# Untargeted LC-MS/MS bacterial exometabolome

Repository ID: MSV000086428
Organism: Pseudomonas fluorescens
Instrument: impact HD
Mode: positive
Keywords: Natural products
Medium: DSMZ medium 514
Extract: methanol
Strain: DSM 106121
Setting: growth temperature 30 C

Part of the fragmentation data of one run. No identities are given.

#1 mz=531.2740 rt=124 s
idx,mz,RA
1,86.0130,21
2,143.0462,28
3,143.0829,19
4,171.0458,70
5,173.0616,20
6,191.0751,31
7,230.0914,22
8,272.1057,43
9,343.1485,50
10,361.1609,100

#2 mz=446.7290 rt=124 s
idx,mz,RA
1,86.0132,32
2,127.0480,28
3,143.0459,34
4,147.0424,35
5,155.0483,30
6,171.0457,45
7,226.0957,27
8,244.1080,100
9,361.6906,31
10,446.7301,29

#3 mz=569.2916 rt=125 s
idx,mz,RA
1,127.0479,26
2,155.0480,37
3,171.0461,34
4,189.0590,37
5,268.1093,16
6,286.1223,100
7,287.1252,16
8,343.1505,19
9,456.2034,41
10,569.2916,49

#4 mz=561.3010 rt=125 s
idx,mz,RA
1,120.0402,14
2,155.0473,17
3,171.0457,16
4,244.1074,46
5,244.1427,54
6,261.1033,16
7,301.1708,50
8,414.2260,72
9,415.2279,18
10,561.3014,100

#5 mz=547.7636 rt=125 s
idx,mz,RA
1,127.0483,53
2,129.0635,36
3,147.0417,50
4,155.0480,52
5,171.0457,33
6,315.1530,50
7,343.1593,73
8,390.6746,34
9,485.2321,34
10,513.2388,100

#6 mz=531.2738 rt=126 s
idx,mz,RA
1,86.0130,24
2,143.0463,29
3,171.0455,75
4,173.0619,21
5,191.0750,30
6,230.0903,23
7,272.1053,49
8,343.1483,55
9,361.1606,100
10,362.1644,17

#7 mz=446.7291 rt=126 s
idx,mz,RA
1,86.0128,31
2,127.0481,39
3,143.0461,54
4,147.0419,37
5,155.0483,46
6,171.0458,66
7,226.0955,29
8,244.1075,100
9,361.6896,47
10,446.7301,30

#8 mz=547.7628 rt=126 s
idx,mz,RA
1,70.0133,40
2,127.0485,43
3,129.0636,33
4,147.0420,45
5,155.0488,35
6,315.1537,54
7,343.1594,65
8,390.6760,33
9,485.2338,42
10,513.2363,100

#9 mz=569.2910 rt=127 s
idx,mz,RA
1,127.0482,22
2,155.0480,38
3,171.0458,26
4,189.0584,45
5,268.1104,17
6,286.1225,100
7,287.1252,13
8,343.1487,21
9,456.2029,41
10,569.2926,48

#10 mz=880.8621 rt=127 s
idx,mz,RA
1,258.0879,30
2,444.1651,31
3,659.2742,47
4,659.7774,30
5,775.3370,17
6,787.8284,100
7,788.3297,77
8,788.8282,45
9,789.3348,15
10,880.8647,83

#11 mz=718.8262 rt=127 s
idx,mz,RA
1,244.1078,72
2,414.1899,40
3,448.1917,23
4,511.2463,67
5,654.7971,100
6,655.2968,70
7,655.7971,28
8,681.3199,54
9,682.3232,28
10,718.8268,63

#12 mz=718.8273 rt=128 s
idx,mz,RA
1,244.1079,69
2,414.1891,48
3,511.2467,53
4,533.2319,19
5,654.7977,100
6,655.2991,59
7,655.7985,31
8,681.3193,51
9,682.3221,22
10,718.8293,72

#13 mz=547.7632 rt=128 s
idx,mz,RA
1,70.0135,32
2,127.0484,43
3,129.0644,34
4,147.0416,38
5,155.0482,43
6,315.1541,50
7,343.1591,64
8,390.6768,36
9,485.2324,41
10,513.2376,100

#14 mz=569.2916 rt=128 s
idx,mz,RA
1,127.0483,27
2,155.0483,42
3,171.0459,28
4,189.0588,39
5,268.1101,17
6,286.1227,100
7,287.1249,14
8,343.1487,20
9,456.2025,43
10,569.2922,50

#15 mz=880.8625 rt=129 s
idx,mz,RA
1,258.0881,33
2,444.1656,33
3,659.2766,49
4,659.7742,23
5,775.3452,20
6,787.8293,100
7,788.3327,83
8,788.8324,38
9,789.3295,15
10,880.8626,81

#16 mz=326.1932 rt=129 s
idx,mz,RA
1,70.0135,35
2,84.0335,4
3,98.0155,7
4,120.0405,3
5,126.0169,4
6,129.0642,4
7,195.0855,3
8,229.1315,100
9,230.1345,12
10,326.1945,10

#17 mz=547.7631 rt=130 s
idx,mz,RA
1,70.0137,32
2,127.0476,58
3,129.0649,33
4,147.0420,39
5,155.0482,46
6,315.1552,47
7,343.1595,62
8,390.6755,38
9,485.2328,31
10,513.2378,100

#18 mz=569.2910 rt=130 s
idx,mz,RA
1,127.0480,34
2,155.0481,49
3,171.0456,31
4,189.0588,39
5,268.1096,18
6,286.1224,100
7,287.1248,13
8,343.1481,21
9,456.2026,41
10,569.2918,48

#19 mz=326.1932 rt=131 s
idx,mz,RA
1,70.0136,28
2,86.0488,2
3,98.0152,7
4,126.0164,5
5,129.0642,3
6,183.1195,4
7,195.0862,2
8,229.1315,100
9,230.1338,11
10,326.1931,10

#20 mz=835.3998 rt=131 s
idx,mz,RA
1,127.0479,6
2,155.0478,9
3,325.1366,6
4,422.1952,9
5,511.2471,28
6,512.2504,7
7,553.2593,5
8,681.3228,9
9,778.3766,5
10,835.4001,100

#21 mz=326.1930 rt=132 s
idx,mz,RA
1,70.0136,36
2,98.0156,9
3,126.0163,4
4,129.0640,2
5,183.1213,3
6,195.0863,2
7,229.1318,100
8,230.1351,11
9,326.1930,10

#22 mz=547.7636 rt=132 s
idx,mz,RA
1,70.0136,41
2,127.0484,80
3,147.0415,38
4,155.0481,69
5,171.0457,39
6,315.1537,51
7,343.1598,65
8,390.6765,35
9,485.2346,36
10,513.2368,100

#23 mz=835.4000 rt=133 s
idx,mz,RA
1,127.0482,5
2,155.0481,7
3,268.1100,5
4,325.1363,5
5,422.1961,8
6,511.2468,25
7,512.2502,6
8,592.2716,5
9,681.3215,8
10,835.3999,100

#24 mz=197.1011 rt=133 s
idx,mz,RA
1,70.0136,28
2,98.0158,19
3,98.9307,40
4,116.9456,28
5,124.0733,39
6,132.9215,43
7,150.9349,84
8,154.0398,100
9,169.1030,28
10,197.1019,39

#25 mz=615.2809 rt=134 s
idx,mz,RA
1,129.0646,12
2,171.0459,15
3,240.1126,16
4,247.0899,100
5,248.0930,13
6,284.1431,10
7,351.1541,11
8,369.1658,19
9,373.1978,23
10,615.2812,28

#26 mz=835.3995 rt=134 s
idx,mz,RA
1,127.0480,6
2,155.0484,8
3,325.1366,5
4,422.1954,8
5,511.2478,27
6,512.2514,7
7,592.2740,4
8,681.3214,8
9,778.3790,5
10,835.3997,100

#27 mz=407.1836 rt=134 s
idx,mz,RA
1,86.0128,46
2,120.0410,49
3,121.0435,5
4,143.0458,32
5,147.0418,12
6,171.0456,39
7,233.1055,8
8,260.1042,100
9,261.1049,16
10,407.1831,5

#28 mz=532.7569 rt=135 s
idx,mz,RA
1,171.0457,53
2,233.1056,23
3,242.0920,79
4,261.1038,24
5,313.1358,48
6,318.1301,34
7,361.1692,43
8,388.1730,100
9,389.1729,40
10,446.7292,34

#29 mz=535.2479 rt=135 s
idx,mz,RA
1,120.0412,35
2,143.0461,31
3,171.0455,77
4,242.0918,100
5,261.1039,22
6,313.1351,40
7,318.1303,30
8,388.1728,64
9,389.1736,29
10,535.2486,32

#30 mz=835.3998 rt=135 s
idx,mz,RA
1,127.0481,6
2,155.0484,9
3,325.1361,6
4,422.1958,8
5,511.2478,29
6,512.2505,8
7,592.2715,5
8,681.3232,10
9,778.3772,5
10,835.3997,100

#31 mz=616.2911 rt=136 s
idx,mz,RA
1,129.0640,14
2,171.0456,41
3,240.1120,17
4,247.0899,100
5,256.1455,16
6,284.1427,26
7,351.1538,12
8,369.1650,21
9,373.1970,57
10,616.2900,12

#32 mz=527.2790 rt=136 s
idx,mz,RA
1,127.0480,22
2,155.0482,44
3,169.0659,21
4,171.0456,35
5,226.0951,23
6,244.1076,100
7,301.1349,44
8,339.1536,27
9,414.1901,91
10,527.2794,51

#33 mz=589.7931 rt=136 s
idx,mz,RA
1,226.0951,54
2,242.0916,36
3,259.1203,34
4,509.2496,36
5,511.2839,54
6,517.7643,72
7,518.2604,100
8,518.7611,42
9,568.3080,39
10,589.7932,49

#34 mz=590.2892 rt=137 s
idx,mz,RA
1,226.0953,41
2,227.0792,32
3,242.0921,40
4,284.1066,32
5,511.2832,56
6,517.7644,49
7,518.2588,100
8,518.7599,53
9,568.3070,39
10,590.2894,62

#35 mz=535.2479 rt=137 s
idx,mz,RA
1,120.0408,32
2,143.0463,29
3,171.0455,77
4,233.1061,23
5,242.0916,100
6,313.1359,40
7,318.1302,27
8,388.1732,63
9,389.1736,28
10,535.2488,31

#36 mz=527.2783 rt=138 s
idx,mz,RA
1,127.0484,28
2,155.0481,51
3,169.0664,23
4,171.0456,40
5,226.0955,23
6,244.1076,100
7,301.1345,44
8,339.1534,26
9,414.1905,87
10,527.2792,55

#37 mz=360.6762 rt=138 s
idx,mz,RA
1,70.0138,20
2,84.0331,20
3,86.0493,14
4,110.0295,100
5,116.0301,62
6,129.0642,94
7,143.0824,16
8,176.0886,21
9,226.0957,18
10,289.1420,18

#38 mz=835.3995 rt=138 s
idx,mz,RA
1,127.0486,8
2,155.0479,9
3,304.0984,12
4,325.1361,6
5,422.1957,9
6,511.2465,31
7,512.2504,8
8,681.3223,9
9,778.3766,9
10,835.3998,100

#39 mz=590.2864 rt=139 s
idx,mz,RA
1,155.0483,28
2,199.0807,34
3,227.0797,46
4,242.0918,36
5,284.1065,42
6,511.2837,46
7,518.2573,100
8,518.7581,57
9,568.3069,33
10,590.2869,53

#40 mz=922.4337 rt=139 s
idx,mz,RA
1,509.2319,11
2,511.2469,40
3,512.2503,11
4,679.3057,7
5,681.3216,13
6,682.3267,5
7,778.3779,47
8,779.3806,20
9,920.4546,5
10,922.4344,100

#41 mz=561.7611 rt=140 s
idx,mz,RA
1,70.0136,29
2,155.0481,21
3,171.0453,24
4,260.1046,68
5,329.1426,58
6,357.1648,100
7,383.6684,33
8,432.1968,39
9,499.2216,34
10,561.7612,35

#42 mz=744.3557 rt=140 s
idx,mz,RA
1,171.0461,29
2,189.0584,15
3,284.1428,26
4,286.1215,13
5,344.1443,11
6,373.1975,100
7,374.2010,20
8,655.3048,17
9,741.3320,26
10,744.3582,30

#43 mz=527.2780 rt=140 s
idx,mz,RA
1,127.0484,62
2,155.0482,79
3,171.0458,70
4,183.1200,80
5,211.1194,52
6,217.0936,79
7,244.1077,100
8,301.1341,47
9,414.1903,78
10,527.2799,51

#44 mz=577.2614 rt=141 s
idx,mz,RA
1,120.0412,22
2,171.0459,47
3,185.0636,30
4,189.0589,100
5,242.0920,58
6,290.1335,39
7,318.1297,32
8,361.1759,79
9,389.1724,40
10,577.2608,27

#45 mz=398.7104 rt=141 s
idx,mz,RA
1,86.0130,34
2,143.0462,42
3,157.0644,23
4,171.0457,100
5,185.0639,20
6,242.0919,25
7,255.1247,31
8,284.1428,18
9,312.1519,18
10,363.1904,40

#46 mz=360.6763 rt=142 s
idx,mz,RA
1,83.9965,15
2,84.0334,18
3,110.0294,100
4,116.0303,68
5,129.0643,84
6,156.0439,16
7,176.0883,22
8,226.0952,19
9,251.1294,15
10,289.1424,15

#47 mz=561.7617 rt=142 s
idx,mz,RA
1,70.0139,43
2,127.0480,39
3,155.0484,51
4,171.0459,51
5,260.1040,76
6,329.1430,62
7,357.1649,100
8,432.1972,42
9,499.2204,30
10,561.7628,32

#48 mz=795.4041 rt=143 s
idx,mz,RA
1,187.0794,10
2,357.1649,18
3,439.2236,10
4,454.2234,100
5,455.2269,24
6,511.2476,48
7,512.2503,12
8,609.2988,13
9,639.3115,12
10,795.4051,64

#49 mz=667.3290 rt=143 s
idx,mz,RA
1,127.0484,29
2,155.0483,32
3,242.0920,14
4,281.1064,10
5,299.1190,12
6,357.1660,25
7,511.2834,15
8,518.2575,16
9,546.7711,10
10,667.3284,100

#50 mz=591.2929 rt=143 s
idx,mz,RA
1,171.0458,20
2,242.0922,46
3,285.1390,8
4,313.1357,28
5,332.1321,16
6,388.1734,100
7,389.1758,17
8,446.1971,9
9,517.2378,7
10,591.2932,10

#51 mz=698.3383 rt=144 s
idx,mz,RA
1,127.0485,15
2,155.0484,21
3,171.0459,20
4,268.1103,12
5,318.1150,23
6,415.1741,65
7,416.1773,14
8,472.1985,21
9,585.2515,39
10,698.3388,100

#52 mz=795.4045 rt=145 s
idx,mz,RA
1,155.0481,10
2,187.0793,9
3,268.1097,9
4,357.1652,19
5,454.2234,100
6,455.2265,23
7,511.2478,43
8,512.2511,10
9,610.2858,9
10,795.4049,33

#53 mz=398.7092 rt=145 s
idx,mz,RA
1,86.0128,46
2,86.0493,25
3,127.0482,25
4,129.0644,50
5,143.0462,46
6,155.0485,28
7,157.0642,36
8,171.0455,100
9,187.0789,41
10,255.1237,29

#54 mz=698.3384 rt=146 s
idx,mz,RA
1,127.0485,21
2,155.0482,38
3,171.0459,42
4,189.0589,26
5,268.1099,18
6,318.1145,28
7,415.1743,78
8,472.1983,27
9,585.2510,39
10,698.3390,100

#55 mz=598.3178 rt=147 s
idx,mz,RA
1,155.0482,31
2,169.0662,21
3,171.0456,29
4,226.0948,22
5,315.1512,61
6,339.1531,38
7,372.1768,31
8,485.2305,98
9,486.2339,25
10,598.3185,100

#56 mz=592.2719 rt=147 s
idx,mz,RA
1,120.0408,13
2,143.0463,26
3,171.0456,67
4,177.0725,21
5,214.0934,16
6,242.0920,98
7,285.1386,16
8,313.1355,43
9,388.1728,100
10,389.1765,20

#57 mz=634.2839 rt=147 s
idx,mz,RA
1,86.0127,22
2,171.0458,95
3,188.0750,38
4,189.0590,100
5,260.1046,65
6,290.1330,42
7,318.1300,55
8,418.2007,33
9,446.1967,40
10,506.2213,43

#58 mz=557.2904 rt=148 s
idx,mz,RA
1,70.0135,14
2,127.0482,35
3,129.0641,54
4,155.0485,48
5,157.0643,31
6,171.0462,14
7,245.0921,100
8,246.0952,12
9,302.1190,57
10,401.1949,14

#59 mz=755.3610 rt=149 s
idx,mz,RA
1,155.0480,7
2,171.0457,20
3,260.1037,8
4,268.1098,9
5,318.1146,14
6,415.1743,73
7,416.1770,15
8,585.2505,100
9,586.2536,31
10,755.3618,16

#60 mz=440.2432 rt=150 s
idx,mz,RA
1,70.0137,9
2,116.0301,13
3,127.0484,71
4,155.0483,100
5,173.0616,30
6,183.1203,11
7,240.1488,10
8,250.1345,9
9,268.1469,10
10,325.1729,10
